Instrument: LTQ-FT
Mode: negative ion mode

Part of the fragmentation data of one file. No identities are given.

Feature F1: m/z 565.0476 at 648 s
+++, >30%: 323.153
+, <5%: 211.061	385.067	403.158

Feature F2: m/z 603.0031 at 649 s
+++, >30%: 323.093	441.099	483.022	560.086
++, 5-30%: 329.012	377.058	470.054	585.082
+, <5%: 211.045	214.966	241.045	280.037	359.068	419.081	423.142	440.094	488.152	491.152

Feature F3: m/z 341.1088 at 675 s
+++, >30%: 178.957
++, 5-30%: 113.005	119.001	143.005	160.993	238.107	281.012	323.154
+, <5%: 100.944	124.947	130.960	148.847	159.072	243.043	251.116	256.049	298.209

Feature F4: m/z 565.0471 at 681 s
+++, >30%: 323.118
+, <5%: 211.082	385.142	403.165	466.763	547.042

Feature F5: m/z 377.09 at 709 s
+++, >30%: 341.243
++, 5-30%: 215.078

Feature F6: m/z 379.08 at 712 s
+++, >30%: 341.172
++, 5-30%: 217.136	342.155	343.260
+, <5%: 215.092	216.058

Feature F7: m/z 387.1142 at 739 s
+++, >30%: 341.227

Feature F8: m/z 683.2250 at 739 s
+++, >30%: 341.163

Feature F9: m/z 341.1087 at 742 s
+++, >30%: 178.998
++, 5-30%: 100.954	113.007	118.880	130.985	142.909	160.988
+, <5%: 125.119	148.932	221.089

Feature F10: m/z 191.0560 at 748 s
+++, >30%: 84.980	92.966	110.977	126.947	173.069
++, 5-30%: 86.911	109.024	155.007	170.901
+, <5%: 58.904	82.872	99.014	114.840	128.914	143.085	144.831	146.977	153.019

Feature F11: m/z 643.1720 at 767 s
+++, >30%: 625.172
++, 5-30%: 303.104	321.064	479.179	497.170	539.262	540.295	626.222
+, <5%: 304.217	437.178	480.230	498.286

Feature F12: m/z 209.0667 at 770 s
+++, >30%: 128.983	159.064
++, 5-30%: 84.870	86.981	110.912	141.016
+, <5%: 70.894	82.919	88.899	97.002	98.914	191.012
